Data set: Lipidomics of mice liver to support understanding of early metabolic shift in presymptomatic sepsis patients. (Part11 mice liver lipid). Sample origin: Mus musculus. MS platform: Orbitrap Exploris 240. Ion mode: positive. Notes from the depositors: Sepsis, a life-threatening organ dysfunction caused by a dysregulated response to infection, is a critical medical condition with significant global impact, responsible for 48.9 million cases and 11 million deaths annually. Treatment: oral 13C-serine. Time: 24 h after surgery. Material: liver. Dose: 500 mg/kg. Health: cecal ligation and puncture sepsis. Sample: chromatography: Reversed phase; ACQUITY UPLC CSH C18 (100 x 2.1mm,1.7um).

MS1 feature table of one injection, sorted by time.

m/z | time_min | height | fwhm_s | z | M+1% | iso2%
807.076 | 10.07 | 8.0e5 | 12 | - | - | -
874.571 | 10.07 | 7.5e5 | 14 | - | - | -
845.653 | 10.07 | 4.8e5 | 6 | - | - | -
805.575 | 10.08 | 4.1e6 | 10 | 2 | 107 | -
1190.389 | 10.08 | 3.2e6 | 8 | 1 | 116 | -
760.236 | 10.08 | 1.7e6 | 11 | - | - | -
859.692 | 10.08 | 1.2e6 | 8 | 1 | 53 | -
1239.364 | 10.08 | 8.2e5 | 10 | 2 | 148 | -
1040.302 | 10.08 | 7.7e5 | 13 | - | - | -
939.541 | 10.08 | 7.2e5 | 18 | - | - | -
1266.355 | 10.08 | 7.0e5 | 7 | - | - | -
892.545 | 10.08 | 6.7e5 | 17 | - | - | -
1198.873 | 10.09 | 3.1e6 | 9 | 2 | 76 | -
1224.876 | 10.09 | 3.1e6 | 12 | 1 | 73 | -
871.559 | 10.09 | 1.8e6 | 15 | - | - | -
1241.352 | 10.09 | 9.2e5 | 10 | - | - | -
748.587 | 10.09 | 8.9e5 | 12 | - | - | -
1248.875 | 10.09 | 8.5e5 | 10 | 2 | 129 | -
871.053 | 10.09 | 7.8e5 | 7 | - | - | -
787.527 | 10.11 | 3.7e6 | 10 | - | - | -
1201.379 | 10.11 | 2.8e6 | 9 | 2 | 120 | -
1200.377 | 10.11 | 1.2e6 | 8 | - | - | -
810.085 | 10.11 | 9.4e5 | 8 | - | - | -
1234.376 | 10.11 | 6.3e5 | 6 | - | - | -
968.213 | 10.11 | 6.0e5 | 8 | - | - | -
854.577 | 10.11 | 5.6e5 | 15 | - | - | -
1232.364 | 10.12 | 1.8e6 | 6 | 2 | 107 | -
839.569 | 10.12 | 1.7e6 | 12 | - | - | -
818.608 | 10.12 | 1.4e6 | 10 | 1 | 68 | -
943.565 | 10.12 | 8.3e5 | 16 | - | - | -
1069.108 | 10.12 | 8.0e5 | 4 | - | - | -
794.606 | 10.12 | 8.0e5 | 12 | - | - | -
843.085 | 10.12 | 6.5e5 | 5 | - | - | -
1331.308 | 10.12 | 6.5e5 | 3 | - | - | -
819.281 | 10.12 | 4.5e5 | 12 | 3 | 216 | -
870.552 | 10.13 | 3.4e6 | 15 | - | - | -
1198.373 | 10.13 | 2.9e6 | 8 | - | - | -
1191.887 | 10.13 | 2.9e6 | 9 | - | - | -
989.239 | 10.13 | 1.6e6 | 9 | - | - | -
1192.387 | 10.13 | 1.5e6 | 8 | - | - | -
1042.296 | 10.13 | 8.4e5 | 12 | - | - | -
969.205 | 10.13 | 6.5e5 | 8 | - | - | -
1224.377 | 10.14 | 2.1e6 | 11 | - | - | -
412.778 | 10.14 | 1.7e6 | 12 | - | - | -
786.777 | 10.14 | 1.4e6 | 11 | - | - | -
1240.358 | 10.14 | 1.2e6 | 10 | 2 | 91 | -
967.210 | 10.14 | 8.4e5 | 8 | - | - | -
227.451 | 10.14 | 6.1e5 | 12 | - | - | -
797.591 | 10.15 | 3.7e6 | 10 | - | - | -
203.086 | 10.15 | 2.6e6 | 10 | - | - | -
791.616 | 10.15 | 1.4e6 | 10 | - | - | -
807.579 | 10.15 | 9.1e5 | 8 | - | - | -
708.556 | 10.15 | 8.3e5 | 9 | - | - | -
866.544 | 10.15 | 7.0e5 | 9 | - | - | -
809.084 | 10.16 | 3.8e6 | 11 | - | - | -
988.236 | 10.16 | 3.5e6 | 10 | - | - | -
1226.378 | 10.16 | 1.2e6 | 11 | - | - | -
938.539 | 10.16 | 1.2e6 | 17 | - | - | -
1263.856 | 10.16 | 9.6e5 | 8 | - | - | -
1041.297 | 10.16 | 8.4e5 | 12 | - | - | -
906.547 | 10.16 | 8.0e5 | 15 | - | - | -
1026.281 | 10.16 | 7.4e5 | 13 | 1 | 90 | 87
718.538 | 10.17 | 3.5e6 | 11 | - | - | -
876.569 | 10.17 | 2.6e6 | 16 | - | - | -
1043.302 | 10.17 | 1.0e6 | 7 | - | - | -
413.279 | 10.17 | 9.7e5 | 9 | - | - | -
893.557 | 10.17 | 8.0e5 | 7 | - | - | -
821.583 | 10.17 | 6.2e5 | 5 | - | - | -
840.068 | 10.18 | 1.7e6 | 12 | - | - | -
815.623 | 10.18 | 1.3e6 | 9 | - | - | -
873.559 | 10.18 | 7.7e5 | 12 | - | - | -
942.560 | 10.19 | 1.2e6 | 17 | - | - | -
970.556 | 10.19 | 9.6e5 | 7 | 1 | 72 | -
1007.163 | 10.19 | 7.3e5 | 7 | - | - | -
1012.267 | 10.20 | 2.3e6 | 12 | 1 | 101 | 103
796.582 | 10.20 | 6.6e5 | 11 | - | - | -
832.580 | 10.20 | 6.1e5 | 6 | - | - | -
1029.282 | 10.20 | 4.5e5 | 7 | - | - | -
945.576 | 10.21 | 9.4e5 | 5 | - | - | -
845.654 | 10.21 | 4.8e5 | 5 | - | - | -
719.540 | 10.23 | 1.4e6 | 13 | 1 | 35 | -
687.574 | 10.23 | 6.9e5 | 9 | - | - | -
1006.167 | 10.23 | 6.7e5 | 12 | - | - | -
1449.091 | 10.23 | 6.6e5 | 6 | 1 | 73 | -
700.588 | 10.25 | 5.9e5 | 7 | - | - | -
1088.248 | 10.25 | 5.3e5 | 8 | - | - | -
729.485 | 10.25 | 4.7e5 | 5 | 1 | 57 | -
928.529 | 10.25 | 2.9e5 | 5 | - | - | -
663.496 | 10.26 | 3.5e6 | 9 | 1 | 55 | 15
679.470 | 10.26 | 2.8e6 | 9 | - | - | -
728.230 | 10.26 | 5.5e5 | 9 | - | - | -
686.572 | 10.27 | 1.4e6 | 9 | - | - | -
1086.250 | 10.27 | 5.4e5 | 10 | - | - | -
729.228 | 10.27 | 4.5e5 | 8 | - | - | -
1100.266 | 10.28 | 2.1e6 | 10 | 1 | 96 | 94
1089.246 | 10.28 | 3.2e5 | 8 | 1 | 79 | -
927.268 | 10.29 | 5.7e5 | 6 | - | - | -
1087.251 | 10.30 | 6.4e5 | 9 | - | - | -
282.905 | 10.30 | 3.0e5 | 9 | - | - | -
1072.233 | 10.31 | 1.8e6 | 10 | 1 | 97 | 90
